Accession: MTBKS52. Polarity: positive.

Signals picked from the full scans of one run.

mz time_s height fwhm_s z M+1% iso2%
458.977 88 4.1e0 5 - - -
125.027 89 6.0e1 3 - - -
113.030 89 5.3e1 5 - - -
189.041 89 2.3e1 7 - - -
382.002 89 9.1e0 4 - - -
364.002 89 4.5e0 4 - - -
440.994 90 9.1e1 2 - - -
175.029 90 5.1e1 4 - - -
114.075 90 2.1e1 5 - - -
193.051 90 1.1e1 4 - - -
201.964 91 3.4e1 6 - - -
333.931 91 4.1e0 4 - - -
277.995 93 3.0e0 4 - - -
104.103 93 1.3e1 3 - - -
130.053 94 4.2e1 10 - - -
193.931 94 1.3e1 4 - - -
163.098 94 1.0e1 4 - - -
461.958 94 2.0e0 4 - - -
113.970 95 3.6e1 14 - - -
158.965 95 3.6e1 6 - - -
202.957 95 1.3e1 6 - - -
160.113 95 9.1e0 5 - - -
113.032 95 5.1e0 4 - - -
104.075 95 3.0e0 4 - - -
130.968 96 3.2e1 5 - - -
116.074 97 5.1e0 5 - - -
183.089 97 5.2e0 5 - - -
127.039 99 9.1e0 6 - - -
182.086 100 2.3e1 6 - - -
110.010 100 3.0e0 6 - - -
114.973 101 1.4e1 4 - - -
111.033 101 8.1e0 4 - - -
351.044 102 2.0e0 4 - - -
158.967 102 4.2e1 5 - - -
163.093 102 7.1e0 4 - - -
118.946 103 4.1e0 3 - - -
186.964 104 1.3e1 4 - - -
127.050 104 1.2e1 6 - - -
185.027 104 3.0e0 4 - - -
322.092 105 9.3e1 6 - - -
141.964 105 6.1e1 18 - - -
301.994 105 7.1e0 4 - - -
130.051 106 3.7e1 3 - - -
163.946 106 6.1e0 4 - - -
113.047 106 5.1e0 4 - - -
111.029 107 1.8e1 2 - - -
290.556 107 4.3e0 6 - - -
171.022 107 3.0e0 3 - - -
143.958 108 1.5e1 3 - - -
207.054 108 2.0e0 3 - - -
114.969 109 1.3e1 6 - - -
673.156 109 6.1e0 4 - - -
128.955 110 3.8e1 7 - - -
113.966 110 3.2e1 5 - - -
114.077 110 1.9e1 7 - - -
157.037 110 1.6e1 3 - - -
241.159 110 1.5e1 2 - - -
184.961 110 3.0e0 4 - - -
130.972 111 3.2e1 14 - - -
145.043 111 8.4e0 4 - - -
348.042 111 6.6e0 4 - - -
119.052 112 4.4e1 4 - - -
147.050 112 9.1e1 3 - - -
123.045 112 8.4e1 3 - - -
275.579 112 2.3e1 5 - - -
189.964 113 4.2e1 2 - - -
148.060 113 1.2e1 3 - - -
156.973 113 6.4e0 4 - - -
152.061 113 5.0e1 3 - - -
166.060 113 2.5e1 5 - - -
159.966 113 4.3e0 6 - - -
171.143 114 7.2e0 3 - - -
247.138 115 2.0e1 3 - - -
170.047 116 4.2e1 4 - - -
111.031 116 1.2e1 5 - - -
113.029 116 6.3e0 5 - - -
186.974 116 1.5e1 5 - - -
130.969 117 3.5e1 6 - - -
121.069 118 2.7e1 3 - - -
112.968 118 9.9e0 6 - - -
169.005 118 8.1e0 2 - - -
229.168 120 3.0e1 4 - - -
114.077 120 1.6e1 4 - - -
115.965 120 9.8e0 3 - - -
113.970 120 4.0e1 4 - - -
123.041 121 3.0e0 4 - - -
111.980 121 4.2e0 4 - - -
116.078 122 1.8e1 5 - - -
113.035 122 2.0e0 4 - - -
111.020 122 1.2e1 5 - - -
133.928 122 3.0e0 3 - - -
407.181 122 2.0e0 5 - - -
133.110 123 3.8e1 4 - - -
136.073 123 1.5e1 4 - - -
153.054 123 1.0e1 3 - - -
171.150 124 4.9e0 4 - - -
117.956 124 4.1e0 4 - - -
114.972 124 1.7e1 4 - - -
163.092 124 6.1e0 5 - - -
102.094 125 9.1e0 4 - - -
186.067 125 8.1e0 3 - - -
135.951 125 3.0e0 6 - - -
117.940 125 1.1e1 7 - - -
144.085 125 3.0e0 4 - - -
141.967 126 5.9e1 7 - - -
104.113 126 3.0e0 3 - - -
184.065 127 2.6e1 3 - - -
112.960 127 9.1e0 7 - - -
201.134 127 7.1e0 2 - - -
100.503 128 4.1e0 4 - - -
111.978 128 1.0e1 7 - - -
156.038 129 1.6e1 3 - - -
123.042 129 1.3e1 3 - - -
112.965 129 8.1e0 7 - - -
128.959 130 4.5e1 16 - - -
145.058 130 6.6e0 4 - - -
148.056 130 6.1e0 5 - - -
141.963 130 5.2e1 8 - - -
114.072 130 1.7e1 9 - - -
151.041 130 8.1e0 3 - - -
481.100 131 1.6e1 4 - - -
281.070 131 4.1e0 5 - - -
158.968 132 7.4e1 19 - - -
113.966 132 4.5e1 5 - - -
115.955 132 5.8e0 5 - - -
400.835 132 2.0e0 6 - - -
128.955 133 4.5e1 7 - - -
171.991 133 4.5e0 4 - - -
575.178 133 3.0e0 5 - - -
130.971 135 5.5e1 21 - - -
203.148 135 3.3e1 3 - - -
151.098 135 1.4e1 3 - - -
358.200 135 1.3e1 3 - - -
102.516 135 2.0e0 5 - - -
330.159 137 7.1e0 3 - - -
154.999 138 1.1e1 5 - - -
159.966 138 7.1e0 4 - - -
109.030 138 1.2e1 3 - - -
141.062 138 8.1e0 4 - - -
357.019 138 3.0e0 4 - - -
182.971 139 9.0e0 4 - - -
158.004 139 1.2e1 5 - - -
163.945 139 6.1e0 4 - - -
457.097 140 2.0e0 4 - - -
413.910 140 2.0e0 4 - - -
114.974 141 1.5e1 3 - - -
114.078 141 1.8e1 5 - - -
285.066 141 3.0e0 4 - - -
143.958 142 9.1e0 6 - - -
110.024 143 6.1e0 4 - - -
113.969 143 6.4e1 13 - - -
128.956 143 5.0e1 20 - - -
167.078 143 3.0e0 4 - - -
141.962 144 5.0e1 3 - - -
366.122 144 3.0e0 4 - - -
129.953 145 3.0e0 4 - - -
143.078 146 1.2e1 2 - - -
279.125 147 4.1e0 4 - - -
198.054 148 5.1e0 4 - - -
112.021 148 8.1e0 4 - - -
118.088 148 4.1e0 4 - - -
158.007 149 1.2e1 5 - - -
163.949 149 4.1e0 5 - - -
111.529 149 3.0e0 5 - - -
145.929 149 1.6e1 4 - - -
101.056 149 6.1e0 3 - - -
147.938 149 3.0e0 5 - - -
102.092 150 9.8e0 2 - - -
184.969 150 5.1e0 4 - - -
303.874 150 7.1e0 4 - - -
142.969 150 5.7e0 4 - - -
110.019 150 4.1e0 7 - - -
107.047 152 1.2e1 5 - - -
272.173 152 4.1e0 5 - - -
131.055 153 5.7e1 3 - - -
103.053 153 3.7e1 4 - - -
168.106 153 2.0e1 3 - - -
107.062 153 6.3e0 4 - - -
116.067 154 6.1e0 2 - - -
137.066 154 4.8e1 3 - - -
158.010 154 8.9e0 4 - - -
138.066 154 8.1e0 3 - - -
111.987 155 1.1e1 3 - - -
100.514 155 5.1e0 5 - - -
345.078 155 2.0e0 4 - - -
105.968 156 4.1e0 5 - - -
133.935 156 2.0e0 3 - - -
113.966 156 6.1e1 9 - - -
193.936 156 4.1e0 6 - - -
130.973 157 5.3e1 6 - - -
368.110 157 3.8e1 3 - - -
102.097 157 9.1e0 5 - - -
358.195 157 2.0e0 5 - - -
112.978 158 6.1e0 5 - - -
129.033 158 6.1e0 8 - - -
112.027 158 4.1e0 4 - - -
249.050 158 4.1e0 4 - - -
120.079 159 1.9e1 2 - - -
355.100 159 1.3e1 4 - - -
170.065 160 8.1e0 4 - - -
